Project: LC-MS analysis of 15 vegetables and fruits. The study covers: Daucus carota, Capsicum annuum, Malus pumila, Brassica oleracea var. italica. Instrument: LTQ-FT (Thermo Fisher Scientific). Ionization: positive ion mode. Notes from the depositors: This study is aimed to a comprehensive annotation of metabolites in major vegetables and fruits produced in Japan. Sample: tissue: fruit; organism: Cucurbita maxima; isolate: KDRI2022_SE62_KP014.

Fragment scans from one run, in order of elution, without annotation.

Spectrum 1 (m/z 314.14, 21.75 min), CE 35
# Peak m/z,intensity %
278.88,100
296.08,7
296.78,4

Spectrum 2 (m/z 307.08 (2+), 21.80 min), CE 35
# Peak m/z,intensity %
129.89,94
242.55,28
243.16,6
260.87,5
269.55,34
275.59,54
298.51,86
299.14,10
355.08,100
356.10,8
380.93,6
409.10,12
484.17,68
485.16,6
538.11,15

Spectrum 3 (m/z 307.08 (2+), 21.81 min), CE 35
# Peak m/z,intensity %
129.85,100
131.00,5
161.89,6
179.02,18
242.64,38
269.62,36
275.64,42
276.63,5
298.48,75
299.25,22
355.08,97
356.14,19
357.08,5
381.00,7
409.08,12
484.10,65
485.14,15
538.09,15

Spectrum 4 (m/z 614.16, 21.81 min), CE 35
# Peak m/z,intensity %
355.08,50
356.15,56
467.34,4
484.16,33
485.10,100
596.17,34

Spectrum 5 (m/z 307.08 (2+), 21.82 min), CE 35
# Peak m/z,intensity %
129.91,72
130.90,17
161.95,28
179.01,100
233.08,17
242.91,20
243.72,11
270.21,35
276.19,49
299.03,68
299.68,25
355.08,32
356.06,40
357.17,29
484.11,12
485.15,39
486.13,20
539.17,7

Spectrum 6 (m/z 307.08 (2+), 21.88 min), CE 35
# Peak m/z,intensity %
129.89,89
242.62,34
269.60,39
275.58,55
298.55,84
299.20,7
355.08,100
356.09,8
381.00,6
409.04,13
484.10,65
485.23,5
538.23,16

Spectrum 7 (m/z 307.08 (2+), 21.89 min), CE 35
# Peak m/z,intensity %
129.87,100
161.90,6
178.99,26
233.03,5
242.58,33
260.87,5
269.70,47
275.66,52
290.09,5
298.47,86
299.24,23
355.07,97
356.13,16
357.22,6
409.12,11
484.08,59
485.12,10
538.11,12

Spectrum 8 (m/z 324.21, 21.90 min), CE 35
# Peak m/z,intensity %
268.10,100

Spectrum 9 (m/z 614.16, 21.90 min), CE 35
# Peak m/z,intensity %
355.01,37
356.12,42
410.23,5
484.15,24
485.23,100
596.19,25

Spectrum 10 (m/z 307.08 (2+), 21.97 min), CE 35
# Peak m/z,intensity %
129.86,91
161.88,8
179.01,28
233.15,4
242.63,31
269.51,28
270.26,7
275.62,48
298.65,100
299.71,5
355.07,84
356.06,12
381.02,5
409.08,13
484.03,54
485.11,8
538.11,11

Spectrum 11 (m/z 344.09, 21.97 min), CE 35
# Peak m/z,intensity %
269.10,42
326.04,100
327.04,5

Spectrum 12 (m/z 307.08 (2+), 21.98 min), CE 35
# Peak m/z,intensity %
129.96,38
130.96,8
161.98,27
178.95,100
232.96,19
242.95,13
243.65,7
270.12,16
276.23,26
290.05,8
299.24,46
355.09,16
356.04,19
357.07,15
484.09,6
485.16,21
486.17,8
539.22,6

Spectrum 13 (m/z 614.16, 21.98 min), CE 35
# Peak m/z,intensity %
354.99,35
356.09,61
484.15,40
485.13,100
596.18,29

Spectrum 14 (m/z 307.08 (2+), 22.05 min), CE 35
# Peak m/z,intensity %
130.00,31
130.99,6
161.85,24
179.02,100
233.01,16
243.21,16
270.00,7
270.65,4
275.98,14
276.67,8
290.06,8
299.22,35
355.06,14
356.03,16
357.16,12
484.10,4
485.10,15
486.10,8

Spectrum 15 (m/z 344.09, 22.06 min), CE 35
# Peak m/z,intensity %
181.96,4
225.04,5
269.04,38
326.08,100
327.19,4

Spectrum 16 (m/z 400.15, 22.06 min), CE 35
# Peak m/z,intensity %
135.87,100
268.11,77

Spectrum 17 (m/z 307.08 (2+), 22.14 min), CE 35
# Peak m/z,intensity %
129.95,22
130.97,5
161.95,26
179.02,100
233.08,17
243.17,8
270.23,11
276.15,15
290.08,6
299.02,16
299.62,9
355.08,11
356.05,11
357.12,7
485.08,10
486.10,6
539.09,4

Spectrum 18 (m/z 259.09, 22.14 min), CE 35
# Peak m/z,intensity %
172.97,51
199.01,8
214.98,9
217.02,100
240.98,48

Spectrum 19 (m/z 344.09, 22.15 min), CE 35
# Peak m/z,intensity %
182.00,4
225.06,5
269.11,41
326.08,100
327.15,5

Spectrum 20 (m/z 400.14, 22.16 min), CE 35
# Peak m/z,intensity %
135.97,100
268.16,83

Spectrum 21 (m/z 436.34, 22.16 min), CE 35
# Peak m/z,intensity %
390.95,100

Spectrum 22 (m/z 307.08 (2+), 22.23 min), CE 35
# Peak m/z,intensity %
129.89,90
242.57,32
269.61,40
275.57,54
289.06,4
298.52,83
299.22,11
355.07,100
356.02,7
380.99,5
409.09,11
484.11,66
485.20,9
538.13,15

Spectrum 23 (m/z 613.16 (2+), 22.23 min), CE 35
# Peak m/z,intensity %
355.03,80
466.11,5
484.14,100
595.23,16

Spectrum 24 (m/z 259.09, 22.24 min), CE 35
# Peak m/z,intensity %
170.99,5
173.05,52
198.96,7
215.04,7
217.07,100
241.04,44

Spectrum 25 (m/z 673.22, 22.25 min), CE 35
# Peak m/z,intensity %
256.28,33
309.22,13
492.92,53
521.16,45
524.28,13
528.63,13
544.50,54
574.23,32
577.08,18
584.75,42
655.39,57
657.54,100

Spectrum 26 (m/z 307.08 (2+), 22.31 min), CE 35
# Peak m/z,intensity %
129.84,89
242.55,31
243.18,5
269.53,40
270.14,4
275.51,43
276.14,7
289.12,4
298.58,86
355.10,100
356.11,8
381.01,6
409.09,13
484.12,61
485.19,8
538.14,15

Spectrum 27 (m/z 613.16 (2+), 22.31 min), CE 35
# Peak m/z,intensity %
355.08,62
409.19,7
484.22,100
595.23,25

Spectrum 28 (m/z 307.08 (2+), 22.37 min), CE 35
# Peak m/z,intensity %
129.88,94
242.65,27
260.79,4
269.57,41
270.19,5
275.62,53
289.03,5
298.58,92
355.09,100
356.13,6
381.06,6
409.03,13
484.10,59
485.07,6
538.15,17

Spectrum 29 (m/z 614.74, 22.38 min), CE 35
# Peak m/z,intensity %
228.19,5
234.87,5
307.42,5
345.82,8
355.09,46
356.06,100
357.00,17
410.11,11
423.07,7
472.64,5
484.31,62
485.13,86
486.21,61
511.01,5
532.64,9
571.26,7
596.14,20
597.28,12

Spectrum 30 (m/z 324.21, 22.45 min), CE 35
# Peak m/z,intensity %
268.10,100

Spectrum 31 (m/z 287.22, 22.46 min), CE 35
# Peak m/z,intensity %
124.89,21
149.12,19
163.05,14
183.09,12
186.89,30
197.13,13
198.97,39
224.83,54
229.10,22
231.13,24
240.97,19
242.07,30
242.89,13
245.87,15
259.14,17
268.53,25
269.27,100
271.07,32

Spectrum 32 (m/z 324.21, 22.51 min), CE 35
# Peak m/z,intensity %
268.12,100

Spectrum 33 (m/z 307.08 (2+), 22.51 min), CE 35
# Peak m/z,intensity %
129.87,14
161.94,27
178.93,100
233.05,18
243.03,6
270.22,6
276.13,10
290.11,8
299.15,15
355.12,4
356.12,7
485.13,6

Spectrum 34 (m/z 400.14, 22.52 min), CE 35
# Peak m/z,intensity %
135.91,100
268.11,71
382.17,6

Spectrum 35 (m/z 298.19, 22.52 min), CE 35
# Peak m/z,intensity %
100.93,5
135.73,6
208.01,6
252.74,15
256.88,7
262.84,13
280.03,25
281.19,9
282.13,100
288.96,17
289.91,9

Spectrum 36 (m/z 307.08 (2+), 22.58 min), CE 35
# Peak m/z,intensity %
129.91,14
161.89,25
178.99,100
232.99,14
242.89,4
290.08,8
298.96,11
355.06,6
356.06,6
357.11,5
485.10,6

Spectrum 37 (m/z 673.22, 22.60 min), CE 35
# Peak m/z,intensity %
323.91,55
481.14,50
492.97,96
498.27,51
567.89,83
581.94,31
627.45,60
650.68,86
657.28,100

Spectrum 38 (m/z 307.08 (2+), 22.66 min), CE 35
# Peak m/z,intensity %
129.83,14
161.93,23
178.95,100
233.06,17
242.89,5
270.22,8
276.09,8
290.06,8
299.23,15
355.12,6
356.05,7
357.08,6
485.09,4

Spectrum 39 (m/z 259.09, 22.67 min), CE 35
# Peak m/z,intensity %
171.06,5
172.97,52
198.97,8
215.08,8
217.02,100
241.08,48

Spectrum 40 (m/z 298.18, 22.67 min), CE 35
# Peak m/z,intensity %
101.01,4
135.96,6
253.08,6
256.97,13
262.93,6
269.60,7
280.07,24
281.98,100
289.13,13

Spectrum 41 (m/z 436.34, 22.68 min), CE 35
# Peak m/z,intensity %
390.95,100

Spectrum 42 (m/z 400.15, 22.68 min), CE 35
# Peak m/z,intensity %
135.97,100
268.04,71
354.09,6
382.16,4

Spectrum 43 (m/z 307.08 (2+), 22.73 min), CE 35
# Peak m/z,intensity %
129.90,89
242.52,19
243.14,6
260.69,5
269.71,31
275.58,51
289.06,8
298.61,100
355.04,85
356.13,10
381.02,11
409.22,12
484.09,62
485.27,9
538.15,14

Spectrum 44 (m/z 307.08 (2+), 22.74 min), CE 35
# Peak m/z,intensity %
129.89,14
161.95,26
178.90,100
233.03,15
242.81,5
270.19,6
276.22,6
290.00,9
299.14,15
355.10,5
356.05,7
485.05,5
486.03,4

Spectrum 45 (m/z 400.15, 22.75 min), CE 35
# Peak m/z,intensity %
135.89,100
268.14,68

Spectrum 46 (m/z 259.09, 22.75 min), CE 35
# Peak m/z,intensity %
173.07,52
198.99,8
213.07,4
215.10,8
217.00,100
241.09,51

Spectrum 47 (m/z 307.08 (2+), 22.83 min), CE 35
# Peak m/z,intensity %
130.00,99
242.51,24
243.14,7
260.71,4
269.63,35
275.67,54
289.04,10
298.59,83
299.20,14
355.07,100
356.11,6
381.00,6
409.12,10
484.10,54
485.15,9
538.15,14

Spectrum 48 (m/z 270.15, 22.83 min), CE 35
# Peak m/z,intensity %
252.28,21
253.02,100

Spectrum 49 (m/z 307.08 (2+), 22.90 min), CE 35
# Peak m/z,intensity %
129.88,83
130.97,4
242.70,31
260.82,5
269.63,34
275.55,48
276.17,6
289.10,8
298.55,80
299.20,10
355.14,100
356.10,6
381.12,6
409.17,9
484.09,53
485.09,7
538.17,15

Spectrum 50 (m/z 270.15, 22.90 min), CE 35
# Peak m/z,intensity %
252.42,33
253.06,100

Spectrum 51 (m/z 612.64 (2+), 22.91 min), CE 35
# Peak m/z,intensity %
355.15,77
466.19,5
484.14,100
538.21,5
595.16,24

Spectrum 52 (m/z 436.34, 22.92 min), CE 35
# Peak m/z,intensity %
390.97,100
418.10,4

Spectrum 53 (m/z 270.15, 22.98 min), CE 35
# Peak m/z,intensity %
252.17,16
252.98,100

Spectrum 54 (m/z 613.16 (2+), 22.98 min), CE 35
# Peak m/z,intensity %
355.12,77
484.09,100
595.11,17

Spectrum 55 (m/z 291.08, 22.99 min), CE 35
# Peak m/z,intensity %
150.94,24
158.92,23
175.12,24
190.09,12
192.06,11
192.90,26
204.99,11
215.02,10
216.88,10
218.95,10
227.10,11
232.17,12
238.07,16
245.11,44
247.47,17
249.23,10
262.95,22
273.07,100

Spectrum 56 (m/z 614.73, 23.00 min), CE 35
# Peak m/z,intensity %
338.23,5
355.10,53
356.16,61
357.03,28
423.17,6
469.13,6
484.17,25
485.14,100
486.22,33
539.10,5
570.67,5
596.05,25
597.23,8

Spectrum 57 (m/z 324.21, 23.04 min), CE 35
# Peak m/z,intensity %
268.09,100

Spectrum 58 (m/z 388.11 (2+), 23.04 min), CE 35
# Peak m/z,intensity %
274.09,5
370.16,10
379.11,100
484.13,5

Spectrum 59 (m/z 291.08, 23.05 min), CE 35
# Peak m/z,intensity %
115.89,8
140.95,7
150.94,22
158.86,25
175.00,20
181.05,7
193.01,6
195.06,6
201.82,7
222.80,7
231.03,9
245.13,35
249.09,13
255.12,14
263.14,16
273.00,100
274.29,11
276.07,8

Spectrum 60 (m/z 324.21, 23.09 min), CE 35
# Peak m/z,intensity %
268.12,100

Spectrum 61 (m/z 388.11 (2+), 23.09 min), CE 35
# Peak m/z,intensity %
274.01,4
370.11,11
379.11,100
484.14,5

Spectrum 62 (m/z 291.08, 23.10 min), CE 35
# Peak m/z,intensity %
148.16,5
151.00,22
158.95,14
175.16,29
176.00,7
185.05,5
219.07,5
228.02,12
235.14,9
238.19,7
244.30,10
245.19,35
247.04,13
249.22,10
259.03,7
262.99,23
267.67,7
273.00,100

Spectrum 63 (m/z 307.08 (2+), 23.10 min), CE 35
# Peak m/z,intensity %
129.84,27
130.99,6
161.95,23
178.94,100
233.00,14
243.07,9
270.03,9
276.10,15
290.04,10
299.16,29
355.06,11
356.05,13
357.09,10
485.13,13
486.08,7

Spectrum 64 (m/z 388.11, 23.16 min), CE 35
# Peak m/z,intensity %
370.12,10
379.12,100

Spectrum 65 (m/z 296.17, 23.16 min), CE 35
# Peak m/z,intensity %
89.00,14
110.83,7
150.06,8
195.72,12
214.96,7
224.03,10
232.06,9
232.68,8
250.00,18
251.07,98
253.09,11
254.92,31
267.24,15
268.20,10
272.65,13
277.97,100
278.97,37
286.84,21

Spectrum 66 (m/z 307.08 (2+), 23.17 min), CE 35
# Peak m/z,intensity %
129.95,35
130.98,5
161.86,27
178.92,100
233.09,20
242.95,12
270.14,13
276.03,14
276.71,5
289.95,10
299.15,36
355.09,15
356.05,16
357.05,10
484.10,5
485.10,16
486.11,9

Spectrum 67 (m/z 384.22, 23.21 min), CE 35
# Peak m/z,intensity %
131.99,100
366.08,7

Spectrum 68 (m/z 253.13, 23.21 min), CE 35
# Peak m/z,intensity %
126.69,12
144.88,41
150.93,6
162.35,21
162.95,100
168.97,12
174.91,7
195.00,8
197.14,8
198.92,31
207.14,17
207.99,40
209.03,9
211.08,9
212.06,9
216.96,35
225.08,9
235.04,59

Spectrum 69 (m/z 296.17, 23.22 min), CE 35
# Peak m/z,intensity %
135.85,16
137.16,10
175.67,14
186.27,13
205.86,16
214.94,12
234.00,9
250.20,17
251.12,66
252.17,12
254.94,13
258.12,9
259.59,16
266.25,9
267.98,12
278.02,100
279.09,45
290.05,13

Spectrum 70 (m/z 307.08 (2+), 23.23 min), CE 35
# Peak m/z,intensity %
129.94,34
130.95,7
161.96,26
178.89,100
232.96,17
242.92,8
270.21,16
276.11,17
290.01,12
299.01,24
299.71,12
355.10,13
356.07,17
357.10,10
484.21,6
485.14,14
486.11,9

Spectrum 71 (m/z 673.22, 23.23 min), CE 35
# Peak m/z,intensity %
332.87,28
439.28,31
526.30,21
529.00,100
556.70,47
575.25,55
654.99,28
656.06,44

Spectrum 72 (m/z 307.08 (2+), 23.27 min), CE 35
# Peak m/z,intensity %
129.93,91
242.64,28
269.65,35
275.59,53
288.85,8
298.60,93
355.05,100
356.03,8
381.07,7
409.13,17
484.08,65
485.10,7
538.15,16

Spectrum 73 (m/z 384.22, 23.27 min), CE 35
# Peak m/z,intensity %
131.99,100
338.96,4
366.05,9

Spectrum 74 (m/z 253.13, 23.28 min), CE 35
# Peak m/z,intensity %
84.91,7
126.90,11
144.96,45
147.06,10
150.81,6
156.95,5
162.80,100
169.03,12
197.09,7
198.91,14
207.27,10
207.98,37
211.28,7
211.94,9
216.99,30
225.20,8
235.07,31
235.97,5
